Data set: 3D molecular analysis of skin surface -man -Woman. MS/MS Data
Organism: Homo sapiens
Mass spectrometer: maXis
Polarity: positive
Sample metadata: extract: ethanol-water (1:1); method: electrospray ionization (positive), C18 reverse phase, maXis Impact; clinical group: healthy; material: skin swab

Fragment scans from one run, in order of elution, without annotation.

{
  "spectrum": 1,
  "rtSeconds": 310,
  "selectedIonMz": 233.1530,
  "mass": [101.1367, 105.0612, 156.1431, 158.9661, 209.0938, 213.0844, 215.2193, 233.1492],
  "I": [21, 7, 23, 20, 26, 21, 26, 100]
}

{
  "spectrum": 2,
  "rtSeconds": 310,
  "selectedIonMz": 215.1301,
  "mass": [86.1064, 105.0572, 173.9958, 189.8002, 193.1159, 197.1389, 198.1826],
  "I": [45, 90, 100, 16, 82, 65, 31]
}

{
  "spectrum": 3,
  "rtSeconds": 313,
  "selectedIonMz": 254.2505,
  "mass": [79.0916, 84.9288, 99.9875, 137.1000, 153.1267, 155.0736, 167.1447, 183.0319, 185.9054, 189.9380, 193.1139, 193.9778, 197.0167, 210.1378, 215.0289, 217.1575, 224.0719, 225.1816, 235.1059, 235.1669, 236.2425, 237.1213, 237.1765, 238.1093, 238.1922, 251.2778, 252.1335],
  "I": [83, 62, 44, 65, 64, 65, 52, 71, 100, 87, 56, 24, 57, 29, 65, 36, 70, 35, 87, 40, 62, 57, 67, 51, 78, 67, 30]
}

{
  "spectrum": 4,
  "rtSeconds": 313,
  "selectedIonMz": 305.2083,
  "mass": [76.0764, 121.0966, 133.1071, 135.0776, 137.0627, 147.1326, 155.1058, 185.0137, 201.1335, 201.1589, 212.0753, 217.0284, 227.0672, 235.0723, 244.9077, 245.0767, 245.8711, 249.1935, 251.2494, 261.1953, 283.0108, 288.9616, 289.1816, 303.1210, 303.1637, 303.2042, 305.2058],
  "I": [28, 38, 16, 31, 33, 40, 38, 27, 37, 36, 32, 39, 22, 32, 41, 40, 27, 40, 5, 28, 29, 33, 19, 32, 41, 35, 100]
}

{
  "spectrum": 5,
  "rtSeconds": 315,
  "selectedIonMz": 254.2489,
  "mass": [135.1192, 150.0439, 167.0185, 178.1346, 191.1109, 209.1261, 211.1197, 214.1235, 216.1027, 217.1573, 218.1292, 231.0916, 236.1873, 238.8836, 254.2493],
  "I": [20, 18, 19, 23, 25, 28, 36, 19, 22, 15, 19, 22, 19, 10, 100]
}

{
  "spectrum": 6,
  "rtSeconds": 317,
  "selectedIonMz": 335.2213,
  "mass": [125.0976, 167.7986, 193.0859, 223.1351, 227.9284, 240.1988, 245.1035, 254.2582, 255.1094, 261.2174, 277.1911, 280.2634, 283.2146, 297.1484, 298.2646, 298.2886, 299.2726, 307.1675, 312.9325, 313.3692, 316.2869, 317.2759, 319.1955, 321.1007, 333.0725, 333.1634, 333.2023, 335.2175],
  "I": [7, 8, 6, 9, 10, 8, 7, 7, 8, 7, 9, 11, 9, 7, 9, 7, 7, 8, 8, 6, 13, 19, 17, 6, 9, 7, 6, 100]
}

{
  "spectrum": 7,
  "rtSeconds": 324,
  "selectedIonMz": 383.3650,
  "mass": [107.0877, 109.0896, 129.1479, 138.1433, 143.0852, 167.0748, 168.1131, 218.0435, 225.1153, 226.0779, 227.8920, 245.1064, 274.1802, 276.2108, 290.9706, 295.1888, 327.3037, 332.1792, 338.3006, 345.1669, 348.2615, 349.2427, 359.1954, 363.2164, 367.2789, 381.2325, 381.2711, 383.3619],
  "I": [23, 21, 27, 30, 27, 29, 16, 17, 16, 16, 18, 21, 18, 18, 16, 17, 25, 24, 37, 16, 19, 23, 18, 18, 18, 24, 17, 100]
}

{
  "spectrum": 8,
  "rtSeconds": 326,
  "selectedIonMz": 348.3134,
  "mass": [75.0744, 136.0716, 141.0547, 145.0035, 149.0944, 155.1774, 175.0795, 183.1258, 187.1310, 188.0633, 209.1489, 222.9141, 238.1211, 267.1211, 289.1371, 290.1566, 311.9404, 312.2850, 313.2706, 329.2225, 329.2513, 330.2236, 330.2966, 331.1863, 333.4141, 339.1882, 346.2108, 346.2405],
  "I": [80, 43, 49, 44, 33, 52, 47, 43, 37, 35, 38, 49, 44, 37, 42, 40, 29, 34, 54, 42, 38, 38, 100, 34, 33, 46, 38, 41]
}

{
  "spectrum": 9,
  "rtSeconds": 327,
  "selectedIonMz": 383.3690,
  "mass": [95.0640, 115.0884, 121.1008, 123.8896, 163.1290, 168.9221, 173.0890, 187.0766, 194.1217, 232.0697, 237.0321, 239.1327, 254.2519, 265.0757, 269.1940, 295.1619, 310.1643, 322.3067, 325.1472, 338.1957, 338.3238, 358.0388, 366.2426, 367.2107, 381.0695, 381.1667, 381.2249, 381.2794],
  "I": [69, 71, 75, 84, 100, 62, 60, 65, 69, 78, 60, 84, 62, 89, 80, 69, 73, 65, 84, 76, 93, 62, 65, 64, 82, 76, 80, 65]
}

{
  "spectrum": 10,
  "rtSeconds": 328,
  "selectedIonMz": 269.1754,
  "mass": [108.8800, 141.1258, 154.1282, 158.9667, 192.2188, 203.1086, 205.1874, 216.1350, 230.8255, 242.1062, 251.9534, 252.0892, 254.0904, 254.2491, 263.2290, 267.1248, 267.1590, 267.2028],
  "I": [24, 18, 16, 18, 6, 20, 8, 19, 19, 25, 9, 13, 16, 13, 23, 22, 100, 16]
}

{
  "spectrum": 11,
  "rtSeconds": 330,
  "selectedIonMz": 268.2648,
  "mass": [77.0830, 101.0169, 109.0981, 113.0562, 119.0877, 126.1238, 136.1227, 137.9845, 141.1280, 191.1686, 203.1424, 210.1260, 215.1031, 233.0775, 238.2580, 239.2005, 239.2556, 243.8060, 250.2594, 251.1639, 251.2554, 268.2628],
  "I": [11, 2, 9, 9, 9, 11, 8, 4, 11, 13, 8, 10, 12, 12, 8, 13, 13, 3, 10, 12, 13, 100]
}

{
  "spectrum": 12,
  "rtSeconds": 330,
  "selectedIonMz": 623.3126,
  "mass": [123.1022, 156.9479, 175.1112, 187.1420, 209.0570, 209.1088, 211.1283, 223.0569, 227.1449, 331.6794, 337.1973, 345.1675, 363.1981, 373.1579, 384.2545, 405.2067, 431.2084, 435.2475, 440.1276, 449.2521, 470.3121, 518.1882, 529.2838, 565.3231, 592.2654, 620.2999, 620.3410, 621.4063],
  "I": [39, 58, 33, 40, 40, 41, 33, 41, 35, 40, 51, 45, 39, 36, 41, 33, 47, 40, 39, 35, 53, 35, 35, 37, 38, 34, 56, 100]
}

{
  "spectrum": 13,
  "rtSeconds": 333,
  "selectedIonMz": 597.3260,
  "mass": [91.0552, 179.1347, 195.1102, 227.1268, 229.1379, 242.0749, 317.2067, 333.2325, 335.2046, 391.2029, 393.2114, 397.1975, 458.2016, 477.2696, 495.3433, 502.1618, 511.9725, 519.3123, 521.1190, 527.4262, 527.7142, 579.3311, 581.2153, 583.7997, 594.3693, 595.3434, 595.3506, 597.3240],
  "I": [27, 21, 24, 21, 23, 20, 21, 20, 21, 19, 24, 19, 19, 25, 23, 22, 22, 20, 19, 21, 33, 25, 22, 23, 24, 34, 90, 100]
}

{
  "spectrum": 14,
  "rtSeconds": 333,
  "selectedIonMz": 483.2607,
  "mass": [105.0370, 107.0867, 109.0980, 110.0335, 119.0855, 140.1155, 145.1115, 183.0478, 201.1219, 202.1422, 224.1490, 245.0693, 265.2053, 267.1179, 277.1712, 294.1370, 295.1927, 297.1760, 332.1978, 371.1633, 376.0662, 383.2289, 384.2153, 385.2460, 429.2102, 480.2440, 481.2909, 483.2634],
  "I": [26, 17, 15, 25, 16, 24, 22, 19, 17, 18, 17, 20, 20, 18, 16, 17, 25, 14, 16, 17, 20, 17, 18, 17, 18, 19, 15, 100]
}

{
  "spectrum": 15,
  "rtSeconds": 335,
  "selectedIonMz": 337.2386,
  "mass": [107.0869, 206.0380, 207.1308, 216.0737, 219.8171, 225.1459, 239.1486, 241.1596, 246.1834, 252.1747, 269.0705, 270.9149, 284.2176, 294.2570, 295.1385, 297.1628, 305.1587, 315.3284, 321.2441, 334.0875, 335.1615, 335.2037, 337.2379],
  "I": [75, 63, 54, 88, 25, 86, 64, 56, 51, 51, 47, 76, 63, 15, 86, 63, 81, 30, 46, 66, 75, 100, 95]
}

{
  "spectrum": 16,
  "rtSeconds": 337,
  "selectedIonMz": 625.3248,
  "mass": [108.0921, 117.0698, 161.0965, 171.0967, 199.1705, 218.0819, 221.0399, 234.0385, 291.1610, 333.1706, 338.1084, 340.2900, 365.1425, 375.1712, 381.8274, 399.2349, 431.6711, 438.1902, 449.2518, 454.2563, 456.7285, 492.1456, 509.4041, 557.3253, 586.3270, 605.3027, 615.9457, 625.3219],
  "I": [7, 7, 7, 7, 9, 7, 9, 8, 7, 9, 9, 7, 9, 6, 7, 7, 9, 7, 6, 7, 8, 7, 8, 8, 7, 7, 8, 100]
}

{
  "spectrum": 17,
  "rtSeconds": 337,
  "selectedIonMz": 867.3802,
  "mass": [109.0273, 145.1090, 166.1064, 167.0698, 178.0574, 192.1522, 221.0814, 237.7957, 284.1633, 299.1967, 305.1927, 310.2343, 350.0507, 388.4245, 416.2058, 417.2662, 453.1666, 454.1665, 455.1653, 462.9641, 512.7878, 551.8414, 612.3057, 623.3427, 639.3154, 663.2330, 864.4526, 867.3711],
  "I": [10, 12, 11, 11, 9, 9, 11, 9, 10, 12, 10, 9, 9, 9, 11, 9, 100, 29, 11, 9, 13, 14, 13, 10, 10, 9, 9, 14]
}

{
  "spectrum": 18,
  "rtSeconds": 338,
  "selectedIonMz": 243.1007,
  "mass": [158.0945, 165.8501, 169.1576, 172.0223, 177.0074, 181.0847, 207.1161, 214.1176, 221.1348, 224.1372, 225.1843, 225.2530, 226.1261, 241.0634, 241.1036, 241.2798, 243.1021],
  "I": [23, 8, 25, 38, 26, 9, 20, 21, 24, 17, 18, 4, 15, 17, 27, 32, 100]
}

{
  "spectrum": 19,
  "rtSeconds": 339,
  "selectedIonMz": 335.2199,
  "mass": [153.0896, 205.0817, 213.0907, 219.1002, 221.1555, 223.1312, 229.0326, 235.0965, 238.1612, 249.9982, 253.0632, 267.1635, 273.2159, 297.1417, 314.7662, 315.6920, 316.1696, 332.1544, 332.8548, 333.1937, 333.2507, 335.2196],
  "I": [12, 13, 11, 14, 13, 21, 18, 10, 20, 13, 11, 16, 13, 9, 19, 16, 9, 7, 13, 40, 14, 100]
}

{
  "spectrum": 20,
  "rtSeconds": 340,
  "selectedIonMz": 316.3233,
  "mass": [97.9460, 101.9754, 106.0486, 106.0923, 138.0850, 138.9283, 140.8326, 149.0561, 150.0682, 158.9264, 159.9014, 205.0788, 211.2122, 215.9300, 218.0997, 271.2193, 279.2347, 280.3148, 282.2794, 290.1364, 296.2332, 300.2814, 301.1729, 308.1381, 309.2291, 310.0697, 314.3391, 316.3193],
  "I": [6, 5, 8, 6, 4, 6, 4, 6, 6, 4, 6, 5, 7, 7, 5, 4, 5, 5, 8, 6, 6, 5, 4, 5, 5, 5, 5, 100]
}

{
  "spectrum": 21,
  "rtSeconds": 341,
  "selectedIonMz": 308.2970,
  "mass": [95.0951, 125.0910, 129.0848, 135.1121, 139.1723, 147.1131, 151.1037, 163.0731, 177.1292, 193.1219, 193.1662, 207.1390, 219.8669, 231.1217, 232.8982, 245.1909, 260.1988, 263.1964, 271.2160, 278.2894, 281.2152, 289.0526, 289.1507, 290.2822, 291.1985, 291.2631, 293.2127, 308.2933],
  "I": [38, 32, 31, 19, 29, 28, 31, 42, 36, 25, 35, 24, 25, 37, 28, 53, 27, 27, 33, 32, 21, 24, 25, 34, 45, 31, 35, 100]
}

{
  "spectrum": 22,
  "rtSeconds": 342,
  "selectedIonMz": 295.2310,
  "mass": [119.0421, 121.1030, 131.0847, 135.0798, 189.1185, 190.1167, 207.1390, 221.1525, 226.8719, 226.9559, 242.1245, 247.1645, 248.0947, 254.1504, 261.1885, 261.2207, 264.1562, 271.0161, 272.9856, 274.9589, 275.1636, 275.2041, 277.2135, 277.9671, 279.2360, 280.2348, 293.1508, 293.2106],
  "I": [42, 28, 33, 51, 29, 48, 32, 29, 38, 32, 38, 28, 39, 29, 30, 47, 43, 33, 56, 31, 36, 32, 100, 36, 38, 34, 48, 31]
}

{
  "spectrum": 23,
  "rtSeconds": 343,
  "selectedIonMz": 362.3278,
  "mass": [115.8779, 135.0245, 139.0036, 201.1493, 213.9666, 216.1440, 262.0808, 273.1440, 279.1303, 295.1865, 300.8799, 300.9075, 301.1769, 303.2287, 317.1867, 321.1728, 326.2985, 327.2544, 339.2440, 343.2520, 344.3246, 345.3176, 347.2902, 358.2505, 360.2499, 360.3179, 360.4275, 362.3229],
  "I": [47, 42, 43, 48, 60, 44, 47, 77, 60, 37, 49, 36, 51, 52, 43, 58, 38, 40, 42, 44, 100, 48, 54, 35, 40, 43, 37, 99]
}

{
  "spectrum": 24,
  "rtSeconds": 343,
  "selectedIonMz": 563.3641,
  "mass": [123.1179, 207.0993, 216.2610, 221.0020, 232.8683, 235.1945, 273.1308, 321.1136, 335.1944, 336.6828, 345.0128, 360.6542, 362.2094, 375.1991, 403.1747, 405.2756, 419.7632, 433.3817, 450.0801, 450.2659, 482.5464, 494.3260, 501.8596, 546.3812, 559.5184, 560.3944, 561.2419, 561.3517],
  "I": [29, 21, 20, 20, 20, 22, 24, 33, 24, 29, 26, 21, 21, 20, 20, 20, 24, 22, 21, 25, 22, 21, 21, 24, 22, 25, 21, 100]
}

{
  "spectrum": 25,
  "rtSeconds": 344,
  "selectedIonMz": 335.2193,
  "mass": [125.0936, 133.0659, 135.0523, 183.1533, 195.0301, 202.8905, 203.0351, 215.0657, 221.1856, 225.1759, 246.8085, 264.9306, 288.1674, 292.1578, 294.2743, 298.2413, 299.1219, 301.1736, 306.0253, 315.2085, 318.2086, 319.2746, 333.1643, 333.2015, 333.2146, 333.2661, 333.3222, 335.2184],
  "I": [12, 17, 20, 12, 15, 12, 12, 12, 14, 11, 15, 9, 11, 12, 10, 12, 11, 14, 13, 10, 10, 11, 12, 19, 8, 8, 13, 100]
}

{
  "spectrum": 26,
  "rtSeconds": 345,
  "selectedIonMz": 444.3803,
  "mass": [111.0382, 145.1047, 150.9794, 256.8999, 262.2195, 319.1608, 337.9112, 344.2260, 364.1516, 377.2222, 385.1923, 401.1035, 401.8253, 402.1765, 406.2861, 407.3018, 407.3299, 409.2603, 417.0683, 424.2979, 427.2632, 432.1688, 435.7843, 441.8130, 442.1855, 442.2627, 442.3487, 442.7674],
  "I": [66, 89, 80, 54, 64, 82, 45, 73, 62, 64, 55, 79, 52, 62, 64, 46, 62, 54, 68, 52, 62, 84, 71, 100, 93, 57, 70, 57]
}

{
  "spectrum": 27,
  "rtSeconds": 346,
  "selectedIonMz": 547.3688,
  "mass": [119.0879, 121.0638, 172.0904, 211.1431, 236.1386, 274.8274, 279.1601, 289.0666, 309.1526, 311.1155, 317.8534, 322.2647, 333.1810, 334.2002, 338.2878, 394.7150, 403.2745, 405.2794, 429.2109, 437.2061, 483.2723, 512.3653, 518.8144, 532.7061, 544.7715, 545.2791, 545.2910, 545.3276],
  "I": [37, 40, 32, 41, 36, 30, 31, 43, 40, 36, 31, 50, 43, 39, 34, 45, 35, 33, 42, 33, 32, 37, 31, 53, 43, 33, 43, 100]
}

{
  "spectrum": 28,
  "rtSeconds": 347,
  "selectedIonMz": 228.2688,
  "mass": [89.9703, 118.1340, 139.1162, 140.9958, 145.9328, 177.1214, 179.0045, 191.9760, 192.1829, 194.8575, 198.1077, 201.1561, 211.0591, 212.2318, 226.1084, 228.2679],
  "I": [12, 10, 15, 15, 10, 15, 18, 11, 7, 20, 20, 10, 13, 16, 3, 100]
}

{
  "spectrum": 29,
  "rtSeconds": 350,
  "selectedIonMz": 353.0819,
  "mass": [111.0359, 145.1020, 147.1229, 170.1402, 179.0390, 206.1320, 209.0916, 218.1645, 245.2253, 261.2224, 265.1375, 271.8787, 291.1987, 292.0790, 310.0068, 311.1259, 312.1281, 313.1275, 314.1310, 329.1325, 335.2158, 351.1197, 351.1691, 351.2025],
  "I": [37, 47, 42, 31, 32, 26, 23, 39, 41, 39, 26, 31, 44, 19, 30, 72, 68, 29, 34, 27, 25, 100, 31, 28]
}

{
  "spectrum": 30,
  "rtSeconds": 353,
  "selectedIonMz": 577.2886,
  "mass": [75.9532, 159.0822, 180.0926, 223.1315, 256.9028, 261.1087, 263.2065, 267.1411, 275.1640, 283.1750, 295.1487, 311.1256, 313.1225, 314.1172, 337.1027, 338.1021, 339.1669, 349.2066, 357.2076, 365.2231, 373.2315, 394.2367, 411.0577, 441.7833, 561.3897, 574.3607, 575.3081, 575.3455],
  "I": [18, 25, 22, 16, 20, 19, 18, 20, 20, 19, 18, 84, 18, 16, 100, 60, 18, 20, 17, 21, 20, 18, 19, 25, 18, 18, 24, 21]
}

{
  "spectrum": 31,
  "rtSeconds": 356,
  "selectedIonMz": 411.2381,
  "mass": [97.0966, 119.0873, 147.0886, 147.9201, 166.0958, 212.1498, 227.0992, 233.1437, 243.1810, 253.1195, 258.9891, 259.2454, 259.2711, 275.1595, 297.1821, 311.0123, 311.1169, 332.0518, 333.1953, 335.1710, 343.1173, 368.2326, 370.6926, 391.1349, 394.2469, 396.3204, 409.1938, 411.2323],
  "I": [9, 8, 7, 10, 9, 6, 5, 6, 8, 7, 8, 6, 6, 9, 9, 6, 8, 6, 8, 6, 6, 6, 7, 6, 7, 6, 10, 100]
}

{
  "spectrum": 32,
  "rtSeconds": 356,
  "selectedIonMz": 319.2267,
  "mass": [99.0400, 125.0951, 179.1342, 207.1384, 251.1695, 261.1814, 266.1942, 267.1237, 279.2021, 280.2208, 280.3074, 281.2312, 281.2545, 287.7437, 290.2747, 301.2169, 303.2307, 317.2086, 317.3253, 319.2224],
  "I": [12, 34, 21, 28, 43, 44, 24, 37, 25, 54, 19, 28, 16, 9, 24, 21, 24, 24, 30, 100]
}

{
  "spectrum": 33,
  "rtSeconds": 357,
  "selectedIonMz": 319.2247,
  "mass": [101.1309, 119.0875, 121.1029, 161.1277, 197.1559, 205.0900, 213.1253, 271.1599, 276.1679, 277.8971, 280.2297, 286.1865, 317.1964, 317.2744, 317.3249, 317.6751, 319.2225],
  "I": [46, 44, 44, 29, 46, 33, 29, 26, 23, 29, 59, 26, 42, 46, 42, 12, 100]
}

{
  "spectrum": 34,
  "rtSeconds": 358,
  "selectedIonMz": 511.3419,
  "mass": [120.8471, 141.0928, 175.1114, 194.1026, 206.2323, 220.1181, 227.1662, 246.9991, 251.1927, 325.2303, 337.2709, 343.2036, 349.2327, 360.3027, 399.2238, 433.3277, 437.3101, 447.2553, 455.3566, 467.2747, 473.9759, 477.3357, 484.0733, 489.8085, 491.3831, 492.3233, 509.3089, 511.3442],
  "I": [44, 32, 36, 35, 37, 31, 42, 34, 42, 42, 43, 55, 37, 45, 30, 35, 26, 27, 28, 40, 30, 43, 41, 31, 27, 28, 49, 100]
}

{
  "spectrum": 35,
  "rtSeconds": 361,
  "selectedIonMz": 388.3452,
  "mass": [145.1884, 158.0771, 222.1306, 231.2914, 248.0994, 257.2665, 265.1278, 269.1094, 269.2477, 270.2567, 271.1413, 279.1732, 291.1954, 292.1846, 320.2066, 325.3235, 334.2255, 341.1857, 348.2661, 349.0502, 365.1773, 366.1821, 367.1865, 369.3157, 370.6824, 386.2197, 386.3290, 388.3416],
  "I": [10, 8, 8, 8, 10, 9, 11, 10, 39, 17, 8, 9, 9, 9, 8, 8, 10, 8, 11, 9, 14, 8, 12, 9, 10, 8, 15, 100]
}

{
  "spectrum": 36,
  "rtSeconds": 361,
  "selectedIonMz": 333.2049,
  "mass": [77.9417, 107.0724, 119.0900, 149.0582, 149.1333, 151.1969, 152.0080, 157.1001, 179.0603, 192.8428, 193.1055, 207.1077, 220.9722, 223.0986, 236.2210, 253.2154, 261.1116, 275.1606, 278.2827, 291.1954, 313.2534, 315.1924, 316.2017, 330.0649, 331.1796, 331.2230, 333.2011],
  "I": [24, 18, 20, 26, 30, 20, 26, 23, 22, 23, 27, 20, 19, 26, 29, 25, 25, 8, 20, 28, 18, 12, 6, 13, 28, 16, 100]
}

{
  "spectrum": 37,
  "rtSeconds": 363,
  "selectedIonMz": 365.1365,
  "mass": [111.8533, 135.0475, 160.0778, 166.0913, 176.2008, 179.1482, 195.0993, 215.1417, 221.1202, 236.1996, 249.1432, 251.1042, 252.1998, 283.2217, 295.2067, 315.7914, 316.1345, 317.2077, 320.3669, 341.3733, 345.2344, 349.2436, 361.0320, 362.2469, 363.1558, 363.2156, 363.2507, 365.1361],
  "I": [9, 8, 13, 12, 10, 8, 11, 6, 6, 7, 9, 10, 7, 9, 7, 11, 12, 4, 7, 12, 8, 7, 4, 8, 9, 8, 8, 100]
}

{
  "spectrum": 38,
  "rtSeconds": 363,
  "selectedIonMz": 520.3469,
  "mass": [104.1110, 125.0021, 143.1142, 163.0758, 177.1002, 184.0699, 199.1034, 267.1703, 275.1573, 305.1515, 327.1929, 347.2231, 348.1547, 349.1891, 351.1805, 361.2362, 383.2489, 384.6919, 431.2997, 459.2156, 460.2195, 467.2228, 502.3275, 503.3227, 517.3058, 517.3425, 518.3159, 520.3411],
  "I": [34, 28, 28, 33, 42, 50, 36, 28, 38, 26, 28, 27, 26, 28, 28, 26, 27, 29, 31, 40, 37, 36, 31, 30, 28, 50, 35, 100]
}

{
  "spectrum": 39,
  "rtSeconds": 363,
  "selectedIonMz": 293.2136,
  "mass": [109.0982, 115.9785, 117.0678, 119.0834, 121.0966, 141.1045, 145.1044, 146.9371, 149.1280, 151.0843, 151.1100, 161.1296, 163.1444, 175.1456, 177.1240, 191.1083, 193.1332, 225.2114, 226.9621, 231.2127, 234.1851, 247.1647, 263.1740, 265.8673, 275.2266, 291.1445, 291.1918, 291.2328],
  "I": [51, 35, 38, 48, 43, 100, 20, 43, 47, 40, 93, 53, 34, 44, 58, 45, 59, 30, 46, 43, 35, 34, 35, 40, 48, 34, 97, 58]
}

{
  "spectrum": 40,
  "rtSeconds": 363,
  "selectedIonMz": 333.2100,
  "mass": [111.0024, 135.8490, 146.8865, 149.0630, 155.8429, 180.2181, 191.0615, 198.0825, 206.1350, 219.1152, 225.1129, 229.1262, 241.1254, 260.1605, 267.1605, 271.2036, 272.2038, 273.2227, 291.2294, 292.1880, 293.1755, 294.1817, 313.1618, 313.2464, 315.1515, 317.2077, 323.3735],
  "I": [48, 53, 60, 57, 37, 35, 35, 31, 32, 32, 65, 40, 35, 48, 51, 34, 39, 47, 59, 100, 42, 41, 31, 40, 36, 48, 58]
}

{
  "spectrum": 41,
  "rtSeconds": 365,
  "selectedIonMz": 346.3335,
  "mass": [170.2079, 181.1546, 189.1105, 191.7886, 235.2066, 251.7513, 255.2275, 257.1900, 259.8012, 267.8214, 277.1783, 279.1867, 280.2452, 286.2748, 292.0997, 305.1447, 305.1782, 309.2331, 310.3147, 311.2488, 315.1364, 325.9917, 327.3011, 328.3208, 329.1148, 329.3196, 344.2885, 346.3309],
  "I": [10, 7, 9, 9, 7, 7, 5, 6, 7, 5, 8, 8, 8, 6, 9, 8, 8, 7, 8, 6, 9, 7, 6, 22, 6, 11, 6, 100]
}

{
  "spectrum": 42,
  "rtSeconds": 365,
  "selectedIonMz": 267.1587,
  "mass": [95.0836, 99.0800, 121.0988, 170.1455, 177.0473, 193.1499, 209.0947, 224.1464, 231.1311, 242.1403, 249.1432, 265.1377, 267.1564],
  "I": [26, 24, 27, 20, 25, 26, 34, 21, 25, 23, 27, 21, 100]
}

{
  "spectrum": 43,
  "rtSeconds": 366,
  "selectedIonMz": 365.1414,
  "mass": [75.9324, 76.9469, 113.0754, 133.1025, 135.1193, 154.1629, 159.9721, 163.0835, 177.1268, 177.9781, 209.1148, 227.0942, 251.1958, 259.9873, 281.3225, 298.1964, 304.0227, 306.1294, 309.1001, 317.1511, 319.1925, 320.2637, 322.2007, 344.7391, 347.6759, 362.3645, 363.2175, 365.1368],
  "I": [9, 14, 9, 11, 11, 11, 10, 9, 11, 11, 14, 13, 12, 10, 20, 10, 10, 11, 13, 13, 8, 12, 12, 15, 17, 7, 12, 100]
}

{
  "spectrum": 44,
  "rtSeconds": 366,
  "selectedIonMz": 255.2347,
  "mass": [98.8543, 123.1178, 135.1147, 136.1252, 139.1092, 141.1282, 149.1360, 157.1202, 161.1246, 163.1419, 175.1061, 181.1585, 193.1997, 193.9058, 195.1673, 195.2078, 211.2067, 214.0101, 217.1927, 218.2029, 219.2162, 220.0797, 221.2120, 237.1919, 237.2195, 239.2377, 253.1459, 253.1839],
  "I": [100, 60, 98, 58, 79, 75, 94, 87, 72, 70, 51, 83, 74, 92, 81, 92, 98, 89, 100, 66, 70, 79, 45, 91, 66, 94, 70, 51]
}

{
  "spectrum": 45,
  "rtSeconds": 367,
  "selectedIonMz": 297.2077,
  "mass": [109.0981, 112.0364, 125.0977, 135.1075, 163.0477, 213.0994, 215.0213, 225.0350, 229.1199, 232.0425, 233.8165, 243.1041, 258.2504, 261.2754, 262.0191, 269.1190, 295.1175, 295.2166],
  "I": [80, 98, 70, 68, 84, 100, 36, 45, 48, 75, 91, 80, 64, 45, 14, 36, 59, 100]
}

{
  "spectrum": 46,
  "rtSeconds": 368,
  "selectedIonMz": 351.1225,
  "mass": [123.0071, 126.0253, 134.0245, 151.0375, 187.1118, 217.1070, 233.2231, 306.2540, 311.1251, 313.1717, 315.0801, 322.1248, 331.2948, 331.3274, 334.7052, 335.2857, 335.3938, 346.0069, 348.9825, 349.1498, 349.2652, 351.1183],
  "I": [9, 11, 11, 11, 9, 9, 4, 9, 16, 7, 12, 12, 9, 7, 10, 11, 12, 12, 11, 10, 9, 100]
}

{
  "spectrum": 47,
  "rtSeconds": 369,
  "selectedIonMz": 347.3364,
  "mass": [105.0001, 110.1023, 113.9998, 181.0898, 227.9792, 231.0972, 233.0741, 237.2280, 244.0699, 267.1599, 282.3074, 283.3182, 293.2703, 308.0364, 311.0584, 311.3077, 314.2363, 327.2606, 327.8694, 328.3256, 329.3233, 331.0774, 331.2265, 345.2070, 345.3630],
  "I": [61, 66, 64, 84, 59, 61, 50, 75, 23, 80, 75, 68, 52, 23, 46, 54, 70, 55, 16, 68, 43, 87, 100, 80, 68]
}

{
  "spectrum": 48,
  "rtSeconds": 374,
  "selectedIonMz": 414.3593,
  "mass": [112.9695, 115.0820, 187.1475, 195.0963, 209.0483, 221.1407, 243.9179, 251.2049, 257.1737, 261.1500, 263.1286, 263.2416, 285.0197, 286.3384, 295.2681, 313.0700, 335.1682, 335.2302, 347.1820, 357.1356, 372.1819, 381.2406, 392.2193, 400.2459, 412.2443, 412.3621, 414.3594],
  "I": [29, 31, 22, 31, 25, 27, 20, 24, 21, 28, 21, 20, 16, 20, 18, 15, 36, 17, 6, 19, 25, 17, 18, 18, 16, 20, 100]
}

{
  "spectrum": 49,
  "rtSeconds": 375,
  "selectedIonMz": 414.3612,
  "mass": [119.0945, 121.0980, 147.1184, 210.9670, 227.1515, 245.1448, 245.2040, 253.1336, 282.0945, 295.2595, 316.2130, 323.8969, 333.1426, 341.0320, 355.1459, 355.1834, 376.8899, 377.1411, 379.2545, 382.2216, 392.1888, 396.2830, 397.2463, 397.2981, 399.2283, 412.3539, 412.7144, 414.3583],
  "I": [17, 23, 21, 14, 26, 13, 18, 15, 23, 54, 19, 16, 18, 14, 22, 21, 15, 15, 19, 21, 13, 21, 15, 19, 17, 19, 15, 100]
}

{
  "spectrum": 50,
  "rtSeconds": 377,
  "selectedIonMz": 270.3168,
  "mass": [121.1011, 125.1269, 161.1374, 164.1758, 166.2095, 198.8707, 223.2045, 223.2328, 225.2286, 233.2269, 235.2068, 251.2181, 253.2063, 253.9828, 254.2525, 270.3177],
  "I": [47, 23, 35, 37, 9, 36, 24, 43, 18, 32, 31, 35, 30, 13, 37, 100]
}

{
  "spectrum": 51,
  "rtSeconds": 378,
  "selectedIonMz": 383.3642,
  "mass": [93.0720, 138.9519, 182.0477, 195.9370, 200.9953, 217.1428, 227.0552, 229.1474, 231.1674, 243.2007, 247.1774, 255.2084, 276.2910, 279.9588, 304.3177, 322.3099, 323.2341, 323.3091, 325.2016, 333.1785, 341.0573, 341.2374, 353.7477, 381.1168, 381.2139, 381.2761, 381.3111, 383.3622],
  "I": [27, 30, 27, 36, 28, 22, 36, 28, 27, 24, 34, 45, 25, 29, 45, 84, 25, 27, 36, 33, 23, 23, 30, 33, 21, 23, 30, 100]
}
